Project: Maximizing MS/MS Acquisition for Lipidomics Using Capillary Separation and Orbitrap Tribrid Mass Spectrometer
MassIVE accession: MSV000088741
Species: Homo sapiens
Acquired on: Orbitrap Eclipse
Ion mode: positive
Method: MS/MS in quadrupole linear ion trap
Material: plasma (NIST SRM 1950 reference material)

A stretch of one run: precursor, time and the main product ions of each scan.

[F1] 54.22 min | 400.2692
54.9011 4
56.9690 14
58.0510 3
71.0000 11
71.9030 6
74.0510 3
83.0020 5
85.0841 8
88.0480 100
88.9290 3
100.9950 10
110.9911 10
112.0850 5
124.8971 3
129.1430 8
147.0260 7
165.0911 4
175.1481 3
190.9611 2
199.1720 6
200.0980 5
211.2200 3
213.0950 2
216.7560 3
221.0621 3
238.9771 6
248.9130 3
249.2260 8
258.8751 4
267.2780 13
277.2201 9
295.0690 4
299.1200 5
349.8820 2
356.2921 4
365.2180 3

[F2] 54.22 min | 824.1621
104.1081 10
182.0870 6
184.1570 12
185.1250 9
213.1350 9
350.9011 15
397.7200 15
402.8960 11
414.7370 11
419.0200 8
440.8610 18
467.0181 9
467.8340 15
491.4670 8
510.1220 7
521.8290 17
524.9890 11
525.8871 11
535.7531 10
540.8620 13
541.1890 8
541.9440 6
549.5411 13
550.6410 6
551.9620 100
558.0080 6
583.4011 6
583.7540 13
584.0810 12
608.3990 23
620.7531 6
622.7630 7
675.2200 9
688.6450 9
777.4690 8
809.6560 8

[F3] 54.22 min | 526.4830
73.9450 4
80.9570 6
86.8791 11
89.0480 35
99.0800 6
100.0840 100
102.1100 24
104.0370 8
109.1001 4
112.1480 5
129.0760 6
130.9020 4
133.0841 34
177.0950 11
178.9150 4
183.9960 5
202.1571 5
236.7800 4
257.2690 7
276.0881 6
298.2470 4
327.1120 21
370.8080 5
373.1040 14
385.3230 7
400.4871 35
400.8800 32
413.1500 5
419.3500 4
440.4321 6
442.6741 11
443.0480 4
456.1920 4
484.5461 4
494.9610 5
498.9550 5

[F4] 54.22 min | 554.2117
220.9810 5
222.0371 3
223.1810 7
224.1640 3
225.2260 3
228.1271 6
229.0451 5
238.9340 3
240.1870 5
241.1570 9
242.8641 2
285.0200 3
297.1480 3
298.9940 6
299.9771 2
355.0001 6
355.3701 3
356.8460 19
357.9720 9
358.3540 2
371.2111 7
372.9890 3
384.7520 44
385.8390 100
426.6610 9
427.0290 11
427.9690 43
453.4600 11
468.8060 6
469.3940 2
469.8950 35
512.0010 14

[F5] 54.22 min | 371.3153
72.9630 45
90.9701 100
92.0511 11
93.0570 16
101.0420 7
102.0970 12
103.0920 8
111.0520 9
128.9450 10
129.9460 13
146.9971 24
148.0690 17
149.1451 15
151.0221 9
160.8821 8
167.0340 8
169.0981 6
172.9101 5
186.8840 6
250.2350 6
257.9450 5
268.9810 6
270.9980 21
283.1630 5
285.0680 26
285.8020 6
286.8790 47
287.3021 15
300.9680 16
303.0090 14
304.0381 10
304.9780 32
355.2141 14
356.8840 20
357.2330 13
359.8110 8

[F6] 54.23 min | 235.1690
44.9440 34
57.0010 100
59.0101 83
69.0290 45
81.0340 31
82.9751 47
90.9690 26
92.8951 38
95.0700 72
97.0530 40
99.0521 19
105.1330 17
107.0200 31
109.0540 40
110.9280 17
117.1601 15
121.0550 45
123.1010 22
125.0930 17
131.0840 18
132.9251 35
134.9480 36
136.8560 23
141.0410 16
141.8330 14
148.8820 21
152.9630 15
159.0350 24
163.1880 15
166.9240 18
177.0570 22
181.0510 39
190.9870 23
195.1311 19
208.8290 16
218.8500 42

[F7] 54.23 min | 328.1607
57.0480 2
70.9880 2
91.0180 3
96.8900 3
98.9471 100
102.1270 8
111.0910 2
121.0090 2
128.9920 2
174.9660 9
176.9441 6
186.9760 4
221.0390 8
221.9480 15
225.1250 4
225.9020 5
239.1680 11
239.7350 3
240.0820 25
254.9890 4
283.2211 2
299.7220 2

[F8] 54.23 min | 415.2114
54.9601 3
69.9120 4
71.0250 7
73.0191 16
73.9791 12
83.1050 5
85.0310 19
88.0730 20
91.0270 28
92.0120 4
99.0620 3
101.0740 11
102.0790 25
109.1170 5
119.0141 100
120.1591 34
128.9840 12
133.0320 7
138.0421 3
147.1360 11
149.0081 3
151.9180 4
202.1910 4
213.0921 5
216.2620 6
227.2380 5
234.2020 4
273.1330 3
312.8050 3
326.9400 7
345.4130 3
345.9690 28
373.8130 4
374.3770 3
383.1270 3
398.3020 3

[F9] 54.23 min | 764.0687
102.1240 100
301.0750 2
412.9390 4
428.0630 2
442.8430 2
454.8231 5
483.3150 2
496.9620 3
510.8931 4
511.8050 5
538.9720 5
620.7921 14
621.2260 3
622.9230 3
720.7970 2
746.2841 2

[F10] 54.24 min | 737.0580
74.0601 20
75.0990 6
88.0951 10
103.1230 5
356.6771 12
357.0950 6
383.8071 5
384.8881 13
398.9270 7
399.8280 8
424.6841 4
425.8850 4
426.8190 24
427.7790 4
440.7530 14
441.7671 9
455.7940 5
457.7790 4
468.6930 23
469.1241 15
482.9100 6
483.6690 10
497.8090 5
510.8640 31
511.2540 15
525.8990 38
526.9520 5
528.7940 5
552.9050 100
557.8641 7
579.9390 4
584.9100 25
619.8121 6
622.0870 4
658.9240 14
659.2530 4

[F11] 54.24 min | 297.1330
54.9100 21
56.9880 15
58.9310 2
69.0521 8
71.0161 9
73.0411 23
74.0420 3
75.0001 5
83.0220 4
84.9900 4
91.0070 20
92.1050 3
93.0390 8
95.0741 4
97.0421 8
98.9660 4
111.1140 6
121.0800 2
135.1301 3
138.9860 3
181.1881 4
208.9311 3
210.9580 2
225.0401 33
225.9941 18
227.0130 100
228.0710 7
229.0800 13
255.0090 2
255.3100 3
261.2391 3
264.9091 3
267.1060 2
280.9240 6
281.3271 3
282.9310 18

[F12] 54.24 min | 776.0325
102.1220 100
307.0760 17
402.8060 14
428.7850 22
438.8170 29
441.8910 17
445.8890 14
454.7130 16
465.8650 17
468.4490 16
470.7140 20
476.3860 17
485.8930 20
500.8510 18
507.3010 19
512.8151 22
513.9250 20
518.0690 27
522.6360 33
523.0110 44
529.8630 22
545.9531 18
546.8710 16
549.7510 41
550.1010 57
555.2100 24
555.6410 19
558.9230 20
567.9730 21
581.8771 54
582.2270 25
608.8251 18
614.5570 23
622.8470 20
719.1511 18
760.9420 28
